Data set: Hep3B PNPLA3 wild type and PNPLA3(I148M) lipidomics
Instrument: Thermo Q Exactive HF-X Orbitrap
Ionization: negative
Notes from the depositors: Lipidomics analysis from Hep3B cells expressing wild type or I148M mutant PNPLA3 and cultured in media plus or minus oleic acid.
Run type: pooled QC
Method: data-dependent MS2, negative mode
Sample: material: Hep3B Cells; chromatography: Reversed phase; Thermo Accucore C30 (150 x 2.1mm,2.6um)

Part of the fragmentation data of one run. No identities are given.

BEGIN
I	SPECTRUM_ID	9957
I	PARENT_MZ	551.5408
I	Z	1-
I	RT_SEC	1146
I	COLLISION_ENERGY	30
505.8718: 53.9
450.3075: 51.1
307.3609: 47.4
303.1556: 51.4
302.8306: 100.0
280.0046: 50.9
256.9585: 45.9
END

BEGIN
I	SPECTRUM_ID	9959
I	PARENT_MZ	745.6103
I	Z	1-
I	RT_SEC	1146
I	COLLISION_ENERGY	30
377.3411: 72.8
349.0500: 72.0
347.2919: 73.0
302.8267: 100.0
239.1743: 67.8
200.0820: 63.9
176.8198: 75.9
62.0491: 57.3
END

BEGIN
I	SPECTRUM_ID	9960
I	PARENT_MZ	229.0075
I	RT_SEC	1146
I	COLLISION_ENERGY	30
198.0246: 4.8
196.9150: 13.4
188.8704: 4.8
183.0025: 4.3
182.9881: 26.7
112.9844: 100.0
68.9946: 10.8
END

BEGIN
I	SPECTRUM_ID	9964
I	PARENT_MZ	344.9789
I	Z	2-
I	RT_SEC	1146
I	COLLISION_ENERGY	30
430.5045: 17.3
280.9828: 100.0
265.0594: 16.3
221.6062: 15.4
213.9168: 70.7
191.1241: 15.5
148.5451: 15.6
116.1047: 15.5
79.0229: 15.5
56.1292: 15.7
END

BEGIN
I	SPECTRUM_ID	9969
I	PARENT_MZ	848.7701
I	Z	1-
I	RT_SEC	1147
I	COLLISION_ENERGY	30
803.9217: 17.1
700.8215: 15.1
597.1318: 16.3
468.3640: 15.1
302.8255: 28.1
292.0771: 14.9
211.2639: 38.9
211.2514: 100.0
195.1138: 16.3
60.0798: 17.4
END

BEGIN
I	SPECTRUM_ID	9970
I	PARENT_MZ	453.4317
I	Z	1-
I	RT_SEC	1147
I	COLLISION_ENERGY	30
302.8227: 100.0
284.0934: 72.7
280.7934: 66.7
216.8562: 81.0
134.9396: 64.8
111.8770: 68.4
77.0919: 75.8
END

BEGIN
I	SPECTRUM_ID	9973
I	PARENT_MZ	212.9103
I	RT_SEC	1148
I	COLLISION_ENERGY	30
212.9108: 15.3
168.9885: 100.0
148.0741: 3.6
142.9685: 3.5
118.9231: 24.8
112.9845: 6.0
74.0765: 2.9
70.0566: 2.9
END

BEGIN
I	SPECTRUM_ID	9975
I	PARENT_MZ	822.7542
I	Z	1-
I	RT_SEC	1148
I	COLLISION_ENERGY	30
530.9250: 66.6
441.7549: 98.7
302.8292: 100.0
208.1102: 65.4
144.9410: 61.9
86.8918: 61.2
81.9022: 61.1
END

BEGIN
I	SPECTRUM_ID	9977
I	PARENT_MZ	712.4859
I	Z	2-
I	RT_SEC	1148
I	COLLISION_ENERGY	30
1064.4354: 35.6
1010.4424: 33.5
742.4359: 29.8
281.2481: 52.3
221.3905: 32.5
214.8628: 100.0
195.7820: 30.3
159.6732: 31.3
129.6240: 35.2
121.3607: 30.2
END

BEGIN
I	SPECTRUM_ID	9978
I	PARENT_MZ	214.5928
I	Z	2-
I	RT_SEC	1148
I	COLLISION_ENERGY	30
375.1523: 100.0
287.4152: 95.1
251.2252: 90.9
247.2755: 91.6
221.4037: 89.4
193.8657: 99.7
180.3681: 94.9
119.7005: 90.5
97.7939: 95.1
94.4036: 88.9
END

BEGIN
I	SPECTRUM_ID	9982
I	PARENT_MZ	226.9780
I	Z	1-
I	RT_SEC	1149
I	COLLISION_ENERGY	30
112.9845: 100.0
68.9946: 16.9
END

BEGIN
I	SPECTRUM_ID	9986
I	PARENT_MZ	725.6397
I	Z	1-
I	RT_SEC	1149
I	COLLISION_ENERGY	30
592.6743: 100.0
455.8035: 68.9
352.2753: 72.3
311.0047: 77.8
302.8402: 88.3
302.8215: 85.1
253.2280: 94.3
252.0005: 71.3
146.8220: 70.2
111.0172: 80.1
END

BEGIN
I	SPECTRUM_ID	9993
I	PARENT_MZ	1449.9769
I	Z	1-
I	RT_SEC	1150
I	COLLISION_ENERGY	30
1378.4812: 12.7
1347.4520: 12.5
1246.2347: 13.5
415.2257: 20.5
302.8357: 12.4
281.2488: 58.9
279.2330: 100.0
253.2175: 27.6
214.8532: 19.7
152.9948: 44.6
END

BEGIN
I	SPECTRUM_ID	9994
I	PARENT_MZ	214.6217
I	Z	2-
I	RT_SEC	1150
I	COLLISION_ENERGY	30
411.3488: 82.0
387.0248: 69.9
302.8336: 79.3
289.2345: 72.3
214.6191: 100.0
142.5613: 67.0
135.0960: 66.8
101.9957: 66.1
97.6083: 73.4
84.3914: 66.0
END

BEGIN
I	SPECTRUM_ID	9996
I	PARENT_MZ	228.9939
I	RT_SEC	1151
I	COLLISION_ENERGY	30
196.9153: 13.5
188.8988: 5.4
182.9878: 33.0
112.9844: 100.0
106.9822: 5.6
69.0847: 5.5
68.9946: 14.1
END

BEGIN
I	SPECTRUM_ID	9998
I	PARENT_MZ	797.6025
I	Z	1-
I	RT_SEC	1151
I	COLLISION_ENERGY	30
493.8892: 41.7
476.1971: 47.5
336.9994: 40.7
327.0947: 41.5
295.9601: 43.6
188.9195: 42.2
166.9857: 40.8
153.0511: 41.6
112.9845: 100.0
87.0213: 42.5
END

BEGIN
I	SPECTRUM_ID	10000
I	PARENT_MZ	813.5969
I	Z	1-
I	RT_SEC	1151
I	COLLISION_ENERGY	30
715.7714: 31.1
715.6794: 17.5
302.8486: 16.2
302.8327: 100.0
278.3098: 14.1
253.8957: 16.1
222.2545: 13.3
147.1418: 14.1
112.9843: 63.2
63.9969: 13.6
END

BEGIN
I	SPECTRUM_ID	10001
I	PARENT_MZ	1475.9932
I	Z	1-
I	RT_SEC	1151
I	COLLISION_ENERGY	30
873.3724: 18.7
856.4594: 19.3
744.7264: 20.0
563.0478: 19.8
417.2397: 24.1
303.2318: 18.8
302.8230: 31.9
281.2488: 99.0
279.2332: 100.0
152.9949: 53.0
END

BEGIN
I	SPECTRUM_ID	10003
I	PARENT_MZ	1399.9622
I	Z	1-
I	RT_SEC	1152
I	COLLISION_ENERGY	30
555.4853: 6.2
407.2192: 10.2
389.2098: 21.6
302.8305: 22.8
281.2484: 82.7
279.2324: 30.1
255.2327: 14.0
253.2172: 100.0
227.2016: 11.1
152.9948: 68.2
END

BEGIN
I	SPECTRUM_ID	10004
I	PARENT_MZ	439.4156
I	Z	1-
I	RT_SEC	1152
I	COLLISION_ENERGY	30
439.4159: 100.0
326.3136: 66.0
302.8286: 68.9
188.0356: 51.7
END

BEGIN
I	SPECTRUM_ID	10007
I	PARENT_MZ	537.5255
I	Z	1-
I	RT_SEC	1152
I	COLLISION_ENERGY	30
492.2007: 17.0
368.9380: 18.4
323.2628: 16.7
302.8370: 35.4
302.8174: 17.5
210.7925: 16.6
210.7762: 100.0
210.7598: 44.8
185.1043: 16.6
102.8641: 18.1
END

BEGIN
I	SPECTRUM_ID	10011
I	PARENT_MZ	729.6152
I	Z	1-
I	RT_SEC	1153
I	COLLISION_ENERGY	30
685.1517: 13.9
656.4253: 15.2
574.6749: 15.2
517.3392: 13.9
302.8260: 28.1
210.9828: 17.6
210.9754: 32.6
210.9629: 100.0
198.9665: 14.6
58.9403: 13.1
END

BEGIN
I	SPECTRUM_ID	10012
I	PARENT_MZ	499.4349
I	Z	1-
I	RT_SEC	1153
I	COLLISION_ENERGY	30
382.0701: 69.4
373.7778: 74.7
330.9294: 69.4
302.8318: 100.0
236.0349: 83.2
217.8780: 76.9
210.9637: 76.1
210.9562: 78.5
206.8636: 68.6
100.9209: 67.5
END

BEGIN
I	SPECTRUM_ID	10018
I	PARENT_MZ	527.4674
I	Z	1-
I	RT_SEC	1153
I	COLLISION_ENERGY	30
527.4645: 68.6
478.9358: 55.7
363.1632: 61.5
302.2534: 44.7
293.0036: 51.8
210.8317: 63.3
210.8107: 100.0
143.1681: 46.0
93.0166: 46.7
87.8880: 43.3
END

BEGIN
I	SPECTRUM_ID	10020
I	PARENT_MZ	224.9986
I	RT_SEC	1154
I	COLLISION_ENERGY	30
224.9979: 46.7
211.0863: 25.2
211.0729: 100.0
211.0630: 16.8
181.0078: 24.6
164.8947: 20.9
130.9915: 12.2
111.0718: 11.3
111.0050: 46.5
67.9258: 12.1
END

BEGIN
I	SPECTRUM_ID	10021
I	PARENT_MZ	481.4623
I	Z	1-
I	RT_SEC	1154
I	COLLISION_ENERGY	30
481.4651: 59.4
302.8275: 86.5
211.0626: 100.0
111.1514: 46.8
END

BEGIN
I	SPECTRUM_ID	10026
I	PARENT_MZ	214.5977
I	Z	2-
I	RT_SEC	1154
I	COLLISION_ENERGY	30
425.0195: 8.7
302.8294: 30.4
299.9174: 8.0
257.7009: 7.7
210.5389: 100.0
210.5280: 18.2
181.5333: 8.6
116.3083: 8.1
91.9805: 9.3
62.0344: 10.2
END

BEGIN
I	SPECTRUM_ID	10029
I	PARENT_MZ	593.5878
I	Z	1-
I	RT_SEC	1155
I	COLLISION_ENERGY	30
570.1146: 62.2
543.6420: 50.4
509.3533: 49.9
302.8260: 44.9
214.9957: 100.0
214.9847: 66.3
201.1306: 45.3
75.9728: 40.1
END

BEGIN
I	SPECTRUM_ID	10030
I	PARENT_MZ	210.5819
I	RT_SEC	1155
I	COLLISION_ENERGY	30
196.2089: 38.3
156.1031: 30.2
112.9845: 100.0
91.0563: 32.6
83.8900: 33.9
55.0575: 30.2
END

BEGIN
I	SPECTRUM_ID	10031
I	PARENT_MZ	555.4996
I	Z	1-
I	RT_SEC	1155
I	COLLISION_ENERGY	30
555.4955: 100.0
474.3839: 46.9
331.9815: 43.0
319.3189: 42.2
302.8365: 59.5
298.7987: 42.3
223.1769: 43.6
205.2185: 50.7
201.9707: 41.2
END

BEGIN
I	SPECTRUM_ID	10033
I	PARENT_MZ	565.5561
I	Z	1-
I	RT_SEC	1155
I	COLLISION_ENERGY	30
565.5565: 67.5
498.0553: 58.1
475.5302: 54.2
302.8261: 100.0
280.9477: 48.1
221.8110: 49.2
163.1808: 61.3
59.0127: 52.2
58.9590: 58.9
56.0774: 50.3
END

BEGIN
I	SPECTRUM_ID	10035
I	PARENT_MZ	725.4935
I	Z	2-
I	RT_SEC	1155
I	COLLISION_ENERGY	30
1272.6284: 40.0
991.3981: 39.6
929.7775: 37.1
919.3079: 48.2
574.0829: 42.2
338.8933: 36.7
302.8288: 59.9
281.2482: 85.8
279.2331: 97.2
214.6310: 100.0
END

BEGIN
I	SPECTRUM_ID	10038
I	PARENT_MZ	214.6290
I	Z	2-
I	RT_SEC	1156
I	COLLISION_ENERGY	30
400.4561: 38.0
358.7003: 35.7
317.8010: 38.2
227.9766: 42.7
214.6295: 100.0
162.8849: 38.2
148.2448: 35.0
131.2372: 39.0
104.6166: 41.2
72.8890: 34.6
END

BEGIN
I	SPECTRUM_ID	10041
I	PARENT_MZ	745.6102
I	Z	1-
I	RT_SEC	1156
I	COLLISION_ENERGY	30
692.6934: 55.5
587.4224: 59.9
538.7589: 56.0
437.1564: 61.4
302.8321: 100.0
253.2097: 55.6
251.2811: 49.2
250.8668: 50.1
206.1198: 55.0
165.0031: 58.4
END

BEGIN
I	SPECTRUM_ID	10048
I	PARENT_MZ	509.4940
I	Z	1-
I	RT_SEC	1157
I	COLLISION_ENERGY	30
362.2167: 82.8
302.8239: 100.0
210.9058: 95.7
203.8946: 86.6
198.7764: 81.1
176.9596: 77.1
124.9290: 76.3
103.0638: 84.7
68.9235: 71.1
56.0394: 79.4
END

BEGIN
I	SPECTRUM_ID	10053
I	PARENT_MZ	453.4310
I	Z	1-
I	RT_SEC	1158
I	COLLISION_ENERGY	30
302.8400: 16.8
302.8241: 20.4
278.7185: 13.2
211.0065: 37.7
210.9897: 100.0
210.9833: 21.9
210.9802: 22.5
154.9627: 12.3
51.8993: 13.8
END

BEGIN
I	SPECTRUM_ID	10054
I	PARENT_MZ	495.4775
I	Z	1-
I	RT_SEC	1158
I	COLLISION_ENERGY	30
302.8333: 100.0
302.3315: 71.0
301.0377: 85.9
210.9973: 89.5
210.9754: 84.8
181.1380: 60.4
124.8737: 66.8
113.0319: 75.1
END

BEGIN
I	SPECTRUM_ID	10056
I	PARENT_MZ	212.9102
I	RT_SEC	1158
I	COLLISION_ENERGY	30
212.9106: 22.9
168.9885: 100.0
118.9231: 25.1
112.9842: 5.2
END

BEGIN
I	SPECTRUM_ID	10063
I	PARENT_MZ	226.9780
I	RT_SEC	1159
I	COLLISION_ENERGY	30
213.0301: 3.9
112.9844: 100.0
68.9946: 18.5
END

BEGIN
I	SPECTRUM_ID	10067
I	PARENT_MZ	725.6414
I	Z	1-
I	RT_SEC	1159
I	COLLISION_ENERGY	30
575.7499: 73.1
379.2624: 87.5
363.9358: 75.8
302.8414: 79.6
302.8228: 87.4
281.2481: 100.0
269.1786: 71.1
173.9529: 70.8
110.9392: 71.3
67.9866: 71.1
END

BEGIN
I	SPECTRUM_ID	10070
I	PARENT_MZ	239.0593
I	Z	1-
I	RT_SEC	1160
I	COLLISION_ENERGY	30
223.0278: 100.0
214.1708: 10.1
206.9416: 17.4
195.1383: 24.4
165.1881: 10.0
164.8945: 23.1
153.9971: 11.5
150.8536: 12.2
138.8594: 9.7
69.9862: 12.0
END

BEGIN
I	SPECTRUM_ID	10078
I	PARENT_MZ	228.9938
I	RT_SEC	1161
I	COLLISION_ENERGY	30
217.7598: 5.7
196.9153: 16.9
182.9879: 35.8
165.8420: 4.5
117.9380: 4.5
112.9844: 100.0
78.9141: 5.3
69.9312: 4.7
68.9947: 15.0
50.9041: 4.5
END

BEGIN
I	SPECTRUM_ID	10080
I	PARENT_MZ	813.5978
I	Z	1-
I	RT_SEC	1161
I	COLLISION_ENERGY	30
519.1137: 34.4
464.1663: 31.1
375.1468: 30.5
332.7695: 34.4
175.1811: 31.9
125.9991: 31.8
112.9844: 100.0
END

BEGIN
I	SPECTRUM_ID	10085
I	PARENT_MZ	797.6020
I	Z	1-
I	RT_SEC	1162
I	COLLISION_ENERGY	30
646.7579: 53.9
537.2184: 53.7
448.7217: 61.7
421.6635: 61.7
396.7623: 55.8
356.4207: 57.1
312.0678: 63.7
302.8271: 100.0
143.9937: 48.5
112.9845: 55.2
END

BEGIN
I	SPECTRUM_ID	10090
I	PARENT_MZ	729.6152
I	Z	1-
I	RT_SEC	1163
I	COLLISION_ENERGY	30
449.3008: 56.7
436.7301: 51.7
395.8596: 56.8
384.2498: 57.0
376.9820: 51.7
302.8273: 100.0
272.2327: 61.2
224.2341: 53.6
211.0666: 50.5
56.9073: 52.1
END

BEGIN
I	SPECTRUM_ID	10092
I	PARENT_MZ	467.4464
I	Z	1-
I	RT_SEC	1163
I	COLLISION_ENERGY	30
467.4481: 77.0
461.9774: 69.4
434.8060: 56.4
424.7254: 55.0
348.7330: 59.1
302.8277: 100.0
211.1505: 98.8
202.8304: 61.4
145.9435: 55.9
107.1387: 59.1
END

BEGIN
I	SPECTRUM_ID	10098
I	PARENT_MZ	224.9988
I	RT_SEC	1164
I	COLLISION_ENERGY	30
224.9986: 100.0
181.0075: 45.3
168.1001: 30.6
164.8947: 43.1
158.0154: 21.9
111.0052: 94.0
73.0601: 25.2
61.9509: 25.3
END

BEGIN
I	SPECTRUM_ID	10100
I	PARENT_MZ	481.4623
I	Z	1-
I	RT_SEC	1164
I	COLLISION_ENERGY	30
302.8298: 31.2
211.0666: 20.3
211.0466: 13.4
210.8470: 19.3
210.8357: 100.0
210.8240: 56.6
207.8475: 14.0
188.7875: 14.0
129.8632: 14.0
65.0431: 14.3
END

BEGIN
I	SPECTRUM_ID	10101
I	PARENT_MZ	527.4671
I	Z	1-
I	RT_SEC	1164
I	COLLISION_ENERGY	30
527.4659: 100.0
454.5515: 37.6
453.4261: 43.7
444.0091: 48.9
395.3830: 38.8
390.9659: 41.0
385.6690: 41.9
355.0545: 44.6
302.8322: 50.3
290.2946: 41.0
END

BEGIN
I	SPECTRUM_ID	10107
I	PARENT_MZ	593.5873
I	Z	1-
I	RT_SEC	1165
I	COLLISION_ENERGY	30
529.8707: 25.2
513.0826: 23.2
474.5080: 24.6
401.3530: 21.3
399.1740: 22.1
360.0140: 24.2
302.8407: 100.0
302.8202: 99.1
172.8421: 21.5
103.8825: 22.5
END

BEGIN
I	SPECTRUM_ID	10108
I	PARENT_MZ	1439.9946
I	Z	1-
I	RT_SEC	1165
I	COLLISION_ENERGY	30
1060.6813: 22.9
650.3700: 23.0
302.8254: 24.6
281.2489: 92.9
279.2326: 100.0
267.2330: 75.1
253.2174: 22.3
213.9350: 25.3
213.9214: 84.0
152.9951: 84.1
END

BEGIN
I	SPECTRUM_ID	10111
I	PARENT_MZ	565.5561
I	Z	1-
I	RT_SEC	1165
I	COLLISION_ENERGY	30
432.3104: 48.0
424.7256: 44.3
302.8325: 100.0
181.0682: 55.4
74.0681: 37.8
END

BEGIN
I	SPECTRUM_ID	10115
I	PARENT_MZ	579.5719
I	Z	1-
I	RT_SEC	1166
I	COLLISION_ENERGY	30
579.5704: 70.5
574.1672: 61.1
566.7778: 54.7
447.3950: 50.4
428.9828: 57.6
396.7358: 52.1
364.0026: 53.9
302.8298: 100.0
277.9659: 49.6
205.1773: 56.7
END

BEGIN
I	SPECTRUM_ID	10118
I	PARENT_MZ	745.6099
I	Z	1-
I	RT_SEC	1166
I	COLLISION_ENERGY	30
564.8501: 59.8
460.2327: 56.1
302.8390: 100.0
302.8203: 74.3
256.0722: 54.2
207.0475: 45.7
162.1296: 53.4
125.8282: 49.5
END

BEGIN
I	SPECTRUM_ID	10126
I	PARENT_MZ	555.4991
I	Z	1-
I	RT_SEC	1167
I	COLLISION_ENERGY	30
555.4990: 26.9
424.1062: 13.2
377.7429: 12.7
302.8284: 43.0
226.1361: 12.6
221.0873: 12.4
210.9346: 14.9
210.9155: 100.0
157.9929: 14.5
93.0165: 16.6
END

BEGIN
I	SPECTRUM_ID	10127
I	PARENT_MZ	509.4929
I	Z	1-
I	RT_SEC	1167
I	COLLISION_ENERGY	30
509.4929: 100.0
432.7212: 62.3
302.8311: 79.9
291.3419: 63.4
END

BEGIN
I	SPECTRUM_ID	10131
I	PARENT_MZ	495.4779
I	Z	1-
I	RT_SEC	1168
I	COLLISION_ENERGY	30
469.9917: 26.0
466.2010: 24.7
349.8949: 26.1
302.8383: 33.1
300.3133: 24.8
210.9934: 96.5
210.9756: 100.0
210.9336: 25.5
152.0430: 23.9
END

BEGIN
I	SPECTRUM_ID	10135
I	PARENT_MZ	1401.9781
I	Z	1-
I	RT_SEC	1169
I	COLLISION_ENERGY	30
651.7151: 11.2
500.0931: 12.4
417.2427: 19.8
302.8383: 16.8
302.8067: 13.8
281.2484: 100.0
255.2326: 41.2
253.2178: 50.1
227.2013: 18.4
152.9951: 54.1
END

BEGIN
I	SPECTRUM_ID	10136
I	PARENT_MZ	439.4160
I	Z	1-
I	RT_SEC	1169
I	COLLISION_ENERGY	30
373.7453: 86.5
309.8031: 99.0
166.8668: 98.7
151.8666: 100.0
122.0266: 83.9
103.9407: 78.2
55.9343: 84.0
52.0516: 81.6
END

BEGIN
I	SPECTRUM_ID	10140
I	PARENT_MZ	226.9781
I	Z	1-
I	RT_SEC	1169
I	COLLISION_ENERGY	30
211.2596: 9.2
112.9845: 100.0
68.9946: 20.8
END

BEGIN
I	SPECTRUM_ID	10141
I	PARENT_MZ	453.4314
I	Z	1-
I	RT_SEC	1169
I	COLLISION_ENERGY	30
389.9261: 16.5
365.8059: 14.7
302.8354: 19.8
215.1239: 15.3
213.0295: 100.0
166.8670: 15.3
140.0222: 16.0
107.0254: 14.8
80.0718: 16.8
61.9689: 24.6
END

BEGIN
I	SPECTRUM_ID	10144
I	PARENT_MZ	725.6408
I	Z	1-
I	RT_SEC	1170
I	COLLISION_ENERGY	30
302.8356: 100.0
296.0050: 78.3
287.9524: 86.3
167.1603: 81.7
142.8293: 75.2
62.9920: 77.5
END

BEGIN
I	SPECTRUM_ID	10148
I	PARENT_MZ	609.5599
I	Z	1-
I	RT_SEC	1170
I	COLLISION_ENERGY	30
501.2807: 65.3
493.2747: 71.3
395.0785: 68.3
315.0220: 67.1
314.9045: 63.3
302.8252: 100.0
234.7736: 61.8
117.1137: 69.9
101.8647: 67.0
END

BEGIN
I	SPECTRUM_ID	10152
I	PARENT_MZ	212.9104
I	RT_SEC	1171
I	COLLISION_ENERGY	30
212.9105: 20.7
203.8562: 3.4
175.7990: 2.9
168.9885: 100.0
118.9231: 28.0
112.9846: 5.0
64.9142: 3.5
62.0479: 3.5
END

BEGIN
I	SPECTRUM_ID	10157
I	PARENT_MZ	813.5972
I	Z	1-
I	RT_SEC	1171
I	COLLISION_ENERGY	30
788.5954: 32.7
610.6766: 39.2
471.7297: 30.3
446.2846: 33.1
321.7881: 36.6
302.8346: 58.3
229.1184: 33.8
145.1280: 38.2
143.9393: 30.1
112.9845: 100.0
END

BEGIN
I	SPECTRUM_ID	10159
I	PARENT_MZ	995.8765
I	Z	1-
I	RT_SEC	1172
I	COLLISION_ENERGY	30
918.5865: 84.8
759.3365: 85.2
445.6838: 83.2
386.2259: 77.9
356.7538: 79.2
302.8381: 89.5
302.8222: 100.0
300.8027: 81.1
285.7187: 97.0
148.1486: 99.4
END

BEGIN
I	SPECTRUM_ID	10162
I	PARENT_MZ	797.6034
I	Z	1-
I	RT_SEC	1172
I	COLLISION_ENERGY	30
740.3681: 57.7
302.8335: 100.0
222.0691: 54.5
139.9690: 46.9
88.9379: 48.4
END

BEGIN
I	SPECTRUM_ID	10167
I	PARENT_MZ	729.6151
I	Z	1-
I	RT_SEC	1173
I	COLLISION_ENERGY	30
561.4702: 62.5
505.5730: 66.8
472.7357: 70.5
377.7016: 68.2
371.1142: 60.7
342.0908: 67.1
302.8333: 100.0
192.0404: 60.3
129.1177: 58.8
74.0395: 64.8
END

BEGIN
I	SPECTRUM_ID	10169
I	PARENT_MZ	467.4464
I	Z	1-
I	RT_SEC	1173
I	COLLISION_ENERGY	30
323.1172: 100.0
242.8125: 93.5
195.0720: 83.8
167.9868: 83.5
163.9481: 81.7
118.9074: 98.9
80.1114: 95.5
END

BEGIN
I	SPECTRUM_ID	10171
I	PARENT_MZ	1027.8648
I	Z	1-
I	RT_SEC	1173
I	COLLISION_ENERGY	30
662.0068: 87.9
570.1173: 100.0
564.6438: 87.1
417.7817: 83.0
401.6718: 94.6
388.3195: 78.5
END

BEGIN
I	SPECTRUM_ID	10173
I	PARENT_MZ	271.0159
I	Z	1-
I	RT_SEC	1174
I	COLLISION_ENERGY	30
243.1397: 4.5
214.6349: 6.2
214.6251: 12.3
213.4748: 5.5
154.3523: 5.9
112.9845: 100.0
102.2769: 4.4
82.6056: 4.5
68.9947: 5.6
64.2033: 4.9
END

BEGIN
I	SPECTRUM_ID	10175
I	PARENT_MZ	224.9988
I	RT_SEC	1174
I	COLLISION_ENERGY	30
224.9987: 76.8
181.0081: 32.9
164.8946: 55.3
163.8878: 27.3
160.9774: 20.4
116.8882: 18.9
111.0052: 100.0
84.0366: 20.5
60.9251: 20.5
END

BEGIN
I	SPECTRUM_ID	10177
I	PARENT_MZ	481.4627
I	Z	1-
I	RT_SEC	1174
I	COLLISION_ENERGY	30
348.1798: 13.7
302.8343: 42.6
211.0796: 18.2
211.0736: 15.0
211.0526: 22.9
210.8394: 100.0
210.8273: 93.4
204.9937: 15.1
104.8575: 15.3
END

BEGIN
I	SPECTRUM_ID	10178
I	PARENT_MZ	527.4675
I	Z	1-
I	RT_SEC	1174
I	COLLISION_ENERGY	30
527.4657: 88.3
524.9902: 73.8
492.0113: 92.6
460.6645: 71.7
405.7214: 71.2
307.7511: 70.4
302.8227: 93.1
210.8030: 86.6
135.1326: 69.9
54.0674: 100.0
END

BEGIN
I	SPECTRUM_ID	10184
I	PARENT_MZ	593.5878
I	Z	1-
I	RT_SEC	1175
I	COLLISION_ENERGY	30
408.1776: 73.3
395.9225: 91.7
380.7886: 76.1
344.1284: 70.2
342.1260: 80.1
302.8256: 100.0
185.0192: 74.9
137.1017: 74.1
111.8611: 73.7
59.0129: 83.9
END

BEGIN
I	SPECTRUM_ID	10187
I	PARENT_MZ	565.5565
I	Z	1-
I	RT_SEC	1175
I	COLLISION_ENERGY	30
565.5581: 28.6
545.6836: 20.7
538.1198: 20.2
302.8323: 32.4
241.2102: 18.3
229.2402: 18.2
213.0615: 100.0
199.9867: 19.1
61.9691: 19.5
59.0129: 19.7
END

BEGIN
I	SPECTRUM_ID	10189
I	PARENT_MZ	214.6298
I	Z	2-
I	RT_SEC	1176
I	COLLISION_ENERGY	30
410.0690: 73.3
382.6413: 76.8
368.5794: 75.9
308.7447: 71.2
302.8325: 100.0
240.6456: 76.6
121.4232: 68.5
109.2161: 69.6
92.6280: 73.9
55.0930: 67.0
END

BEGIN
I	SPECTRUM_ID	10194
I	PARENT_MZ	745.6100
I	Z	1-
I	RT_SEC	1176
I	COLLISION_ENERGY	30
435.3901: 54.3
423.1360: 51.1
304.3286: 55.8
302.8260: 100.0
104.1395: 52.5
76.1086: 52.9
60.9095: 50.5
END

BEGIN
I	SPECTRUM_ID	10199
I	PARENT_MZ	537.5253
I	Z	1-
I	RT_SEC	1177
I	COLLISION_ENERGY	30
288.0203: 63.6
250.9733: 64.8
210.7922: 100.0
111.0351: 70.5
100.8864: 68.2
END

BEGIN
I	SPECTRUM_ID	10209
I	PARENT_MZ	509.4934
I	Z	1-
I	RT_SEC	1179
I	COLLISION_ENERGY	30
509.4911: 34.1
436.7728: 20.4
376.0366: 19.9
303.0731: 21.9
302.8386: 28.4
285.8464: 22.1
210.9321: 28.2
210.9178: 100.0
210.9003: 68.4
153.0771: 22.9
END

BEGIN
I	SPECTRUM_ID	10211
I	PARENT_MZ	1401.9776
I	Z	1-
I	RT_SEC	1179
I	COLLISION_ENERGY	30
774.2699: 16.3
713.2758: 16.1
389.2116: 29.6
302.8368: 46.3
281.2485: 96.4
255.2331: 60.2
253.2177: 43.5
211.0002: 100.0
210.9881: 68.4
152.9950: 78.5
END

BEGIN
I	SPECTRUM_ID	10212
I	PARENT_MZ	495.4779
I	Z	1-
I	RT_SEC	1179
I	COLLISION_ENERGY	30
467.4890: 100.0
442.7768: 95.1
435.7711: 88.2
419.2597: 95.2
387.1798: 89.0
378.2312: 79.9
297.9301: 83.0
190.9355: 77.3
143.9370: 82.5
104.0156: 84.6
END

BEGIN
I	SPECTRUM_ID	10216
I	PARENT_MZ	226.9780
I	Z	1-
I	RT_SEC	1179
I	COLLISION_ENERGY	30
112.9845: 100.0
68.9946: 20.4
END

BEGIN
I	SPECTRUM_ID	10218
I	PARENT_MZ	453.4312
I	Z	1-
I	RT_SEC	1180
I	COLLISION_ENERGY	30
412.8333: 23.4
316.7029: 19.8
302.8238: 25.8
260.2194: 21.0
211.2569: 100.0
211.2407: 33.2
210.1824: 17.8
END

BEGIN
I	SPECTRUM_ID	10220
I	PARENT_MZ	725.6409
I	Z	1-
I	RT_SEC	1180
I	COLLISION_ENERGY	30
600.1424: 17.4
319.9294: 18.6
316.0482: 17.1
213.0330: 100.0
143.8935: 17.8
112.9141: 15.8
58.0432: 15.5
END

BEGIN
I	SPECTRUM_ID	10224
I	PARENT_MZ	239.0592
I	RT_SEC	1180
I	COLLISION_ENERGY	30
223.0278: 100.0
214.1709: 15.2
214.1572: 9.5
195.1385: 31.6
160.1968: 10.0
151.1122: 7.9
99.0110: 8.7
74.9311: 9.1
67.0819: 9.3
60.0516: 9.0
END

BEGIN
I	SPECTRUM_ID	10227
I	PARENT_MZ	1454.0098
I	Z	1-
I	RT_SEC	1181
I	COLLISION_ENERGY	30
1237.2467: 2.3
1182.7633: 2.3
435.2514: 7.2
417.2407: 14.3
415.2251: 9.9
377.8106: 2.4
302.8080: 2.4
281.2484: 100.0
279.2329: 44.3
152.9949: 41.8
END

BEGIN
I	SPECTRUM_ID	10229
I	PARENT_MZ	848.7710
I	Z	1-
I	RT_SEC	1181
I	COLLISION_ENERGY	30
614.8577: 56.8
329.1170: 44.0
304.1811: 55.8
302.8369: 100.0
283.2635: 61.5
150.9214: 45.6
126.8888: 38.5
88.0717: 45.9
END

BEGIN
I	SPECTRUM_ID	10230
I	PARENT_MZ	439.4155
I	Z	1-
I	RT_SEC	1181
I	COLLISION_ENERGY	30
439.4141: 100.0
436.6699: 54.6
354.1133: 49.3
97.9271: 47.8
63.9339: 46.4
END

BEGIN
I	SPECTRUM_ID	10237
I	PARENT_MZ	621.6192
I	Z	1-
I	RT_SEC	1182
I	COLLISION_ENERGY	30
548.2833: 39.2
336.7869: 36.9
302.8399: 100.0
288.0885: 35.9
214.2662: 33.0
210.7526: 38.4
172.1309: 36.4
156.9161: 38.5
62.0337: 46.5
61.9178: 38.7
END

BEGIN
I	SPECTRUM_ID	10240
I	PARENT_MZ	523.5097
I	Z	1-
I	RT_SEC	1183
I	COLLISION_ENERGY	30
358.1840: 57.5
302.8302: 100.0
264.8897: 57.6
210.8441: 60.5
78.0418: 54.1
END

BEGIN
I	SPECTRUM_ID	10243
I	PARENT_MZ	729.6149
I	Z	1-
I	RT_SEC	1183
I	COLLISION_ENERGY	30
632.3052: 88.0
499.6697: 78.0
436.7558: 80.7
356.2620: 77.8
302.8294: 100.0
300.3440: 75.2
258.1083: 84.4
219.2181: 73.7
207.7594: 72.3
183.1767: 93.7
END

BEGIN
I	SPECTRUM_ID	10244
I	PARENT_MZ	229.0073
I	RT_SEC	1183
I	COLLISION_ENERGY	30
196.9159: 7.3
182.9877: 32.2
112.9845: 100.0
109.0019: 5.0
68.9947: 11.3
50.9059: 5.0
END

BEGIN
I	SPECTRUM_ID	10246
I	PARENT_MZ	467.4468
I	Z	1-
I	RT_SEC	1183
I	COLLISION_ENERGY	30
467.4491: 78.5
357.0800: 47.6
302.8289: 100.0
251.2868: 52.4
211.1619: 86.1
211.1395: 67.5
64.9175: 47.1
END

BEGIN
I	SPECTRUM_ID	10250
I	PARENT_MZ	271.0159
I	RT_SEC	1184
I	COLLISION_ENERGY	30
245.7293: 3.5
218.9291: 3.7
147.1554: 4.1
112.9845: 100.0
96.0249: 3.6
94.0596: 3.4
75.9966: 3.7
68.9947: 11.2
END

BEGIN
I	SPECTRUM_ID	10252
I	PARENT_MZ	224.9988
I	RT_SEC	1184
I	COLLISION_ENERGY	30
224.9980: 82.6
181.0076: 23.7
164.8948: 22.6
130.9913: 29.2
112.9845: 21.6
111.0052: 100.0
91.9579: 19.1
85.0621: 19.0
END

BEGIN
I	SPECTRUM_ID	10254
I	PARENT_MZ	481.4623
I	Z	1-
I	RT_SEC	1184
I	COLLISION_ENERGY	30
351.7689: 67.5
211.0793: 90.3
211.0613: 100.0
211.0554: 92.2
98.9089: 62.9
82.0539: 77.4
70.0425: 66.1
51.0275: 61.3
END

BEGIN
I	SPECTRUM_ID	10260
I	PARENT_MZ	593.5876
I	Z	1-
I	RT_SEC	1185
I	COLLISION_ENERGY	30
593.5896: 79.2
579.8076: 68.2
530.4252: 63.5
513.5029: 64.0
497.3331: 76.8
408.3838: 81.5
302.8249: 100.0
235.7934: 63.8
208.1089: 67.4
171.1396: 67.9
END

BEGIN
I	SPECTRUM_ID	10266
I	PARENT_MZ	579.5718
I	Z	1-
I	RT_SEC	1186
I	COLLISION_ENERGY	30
371.3137: 42.3
346.1748: 42.6
317.9683: 44.6
302.8345: 45.1
242.7988: 38.0
214.9973: 100.0
214.9872: 67.9
124.9889: 42.8
98.0395: 41.4
88.9947: 36.9
END

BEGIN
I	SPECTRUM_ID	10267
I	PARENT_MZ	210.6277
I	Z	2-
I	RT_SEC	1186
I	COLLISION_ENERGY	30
302.8339: 34.5
262.4031: 30.2
245.5679: 31.3
235.3722: 30.2
214.6379: 100.0
214.6275: 31.8
112.9844: 90.7
112.5296: 29.1
59.5455: 30.5
50.9948: 30.0
END

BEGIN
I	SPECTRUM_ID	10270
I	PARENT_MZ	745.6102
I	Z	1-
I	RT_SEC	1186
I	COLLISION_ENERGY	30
742.1010: 57.6
681.2997: 65.2
647.9076: 56.9
495.3930: 54.0
306.3687: 63.8
302.8264: 100.0
293.1334: 55.4
END

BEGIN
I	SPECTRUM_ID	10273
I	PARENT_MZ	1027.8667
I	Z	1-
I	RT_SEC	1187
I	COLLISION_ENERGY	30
609.7083: 56.3
492.8855: 62.7
430.7439: 62.0
362.3546: 52.7
302.8298: 100.0
248.0830: 58.3
170.0313: 52.6
134.0646: 45.2
END

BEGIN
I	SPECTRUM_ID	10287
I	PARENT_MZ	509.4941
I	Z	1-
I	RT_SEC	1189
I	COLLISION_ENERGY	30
403.3230: 53.3
316.1111: 44.5
302.8341: 100.0
210.9642: 55.0
210.9213: 72.8
210.9001: 81.7
150.1130: 44.6
97.8974: 46.4
62.0092: 50.7
51.9790: 46.0
END

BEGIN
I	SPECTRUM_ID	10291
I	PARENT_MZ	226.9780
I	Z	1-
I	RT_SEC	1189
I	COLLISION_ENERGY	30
158.9779: 2.9
142.9915: 2.2
130.9827: 2.7
112.9845: 100.0
68.9946: 21.0
END

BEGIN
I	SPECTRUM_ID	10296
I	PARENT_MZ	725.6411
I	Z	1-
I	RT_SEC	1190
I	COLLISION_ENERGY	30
640.6111: 65.9
540.5149: 66.3
495.5300: 68.9
419.2905: 68.9
379.3903: 67.2
302.8250: 100.0
186.9402: 72.1
157.0516: 62.5
62.0543: 55.7
END

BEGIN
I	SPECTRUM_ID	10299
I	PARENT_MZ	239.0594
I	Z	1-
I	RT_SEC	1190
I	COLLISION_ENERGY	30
227.8822: 9.1
223.0279: 100.0
211.2617: 81.6
195.1386: 20.0
END

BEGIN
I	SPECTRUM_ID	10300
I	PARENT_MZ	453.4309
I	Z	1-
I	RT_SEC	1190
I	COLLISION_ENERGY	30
453.4339: 100.0
302.8293: 92.2
292.8083: 85.0
220.8683: 73.5
212.9295: 72.0
149.9947: 72.4
112.9845: 94.5
76.9514: 70.7
END

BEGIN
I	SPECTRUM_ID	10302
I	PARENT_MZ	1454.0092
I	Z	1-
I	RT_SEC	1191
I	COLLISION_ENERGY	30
1198.5757: 9.9
417.2410: 10.2
415.2264: 12.7
352.3351: 8.3
302.8410: 13.1
302.8197: 11.6
281.2485: 100.0
279.2330: 32.7
185.0565: 8.5
152.9948: 43.9
END

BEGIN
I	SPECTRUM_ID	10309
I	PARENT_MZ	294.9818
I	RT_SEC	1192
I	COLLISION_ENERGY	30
258.8336: 30.5
230.9859: 100.0
218.0574: 28.0
213.0452: 27.4
213.0185: 35.7
158.9771: 27.4
125.0428: 31.9
86.9464: 23.7
END

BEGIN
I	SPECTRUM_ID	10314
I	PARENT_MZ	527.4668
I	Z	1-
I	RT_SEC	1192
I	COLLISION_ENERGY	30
527.4647: 100.0
396.1433: 43.1
302.8350: 68.7
271.8348: 43.7
210.8375: 89.4
210.8143: 87.7
120.8989: 43.3
109.8443: 44.6
93.0167: 46.4
70.1023: 42.5
END

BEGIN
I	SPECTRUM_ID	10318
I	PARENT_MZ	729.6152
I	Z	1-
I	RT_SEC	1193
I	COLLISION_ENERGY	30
724.3959: 71.7
629.7249: 55.0
383.3661: 61.4
323.3165: 53.0
302.8413: 60.4
302.8254: 100.0
273.0859: 54.8
254.7547: 51.9
247.8798: 54.8
191.0615: 58.2
END

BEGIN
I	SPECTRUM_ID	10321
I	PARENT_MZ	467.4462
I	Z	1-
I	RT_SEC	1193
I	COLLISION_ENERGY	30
467.4483: 40.2
418.4362: 20.6
377.0256: 19.1
346.9299: 19.9
344.0050: 20.9
302.8444: 63.6
302.8237: 100.0
297.8503: 20.9
211.1555: 39.4
70.9111: 18.5
END

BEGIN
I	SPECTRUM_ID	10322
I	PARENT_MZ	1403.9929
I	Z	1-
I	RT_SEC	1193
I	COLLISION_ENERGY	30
1348.6904: 10.5
1338.9688: 9.6
391.2254: 28.6
337.1799: 8.9
302.8324: 16.3
295.9796: 8.5
281.2488: 50.9
255.2327: 100.0
152.9946: 41.2
END

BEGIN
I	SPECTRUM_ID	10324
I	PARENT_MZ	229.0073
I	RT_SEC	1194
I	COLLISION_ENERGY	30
196.9155: 7.3
187.2301: 4.3
182.9880: 32.8
132.9910: 6.7
112.9845: 100.0
68.9948: 10.9
59.8870: 4.0
END

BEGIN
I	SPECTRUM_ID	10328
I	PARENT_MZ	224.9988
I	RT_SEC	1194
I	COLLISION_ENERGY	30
224.9985: 99.7
192.0918: 20.9
190.9514: 20.4
184.1966: 20.5
181.0078: 40.3
164.8945: 26.5
130.9911: 19.6
111.0052: 100.0
END

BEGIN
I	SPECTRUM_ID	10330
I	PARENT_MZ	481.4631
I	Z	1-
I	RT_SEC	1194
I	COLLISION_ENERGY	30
481.4639: 50.1
349.0639: 51.8
320.0353: 55.0
262.0672: 54.0
211.0674: 100.0
118.8998: 63.7
70.0852: 52.3
59.0128: 66.7
END

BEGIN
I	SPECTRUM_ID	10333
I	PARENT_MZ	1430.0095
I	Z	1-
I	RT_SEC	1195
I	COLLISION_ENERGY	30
1037.4279: 7.3
931.3117: 8.0
435.2512: 8.3
417.2419: 15.8
409.2379: 9.5
302.8253: 13.1
302.8091: 7.0
281.2482: 100.0
255.2330: 43.6
152.9950: 44.3
END

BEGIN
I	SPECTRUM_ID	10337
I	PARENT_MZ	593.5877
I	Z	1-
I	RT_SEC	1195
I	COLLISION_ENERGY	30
357.1998: 31.8
302.8257: 100.0
188.8413: 34.9
164.1154: 34.4
138.1806: 34.2
136.0503: 29.2
87.0728: 29.0
END
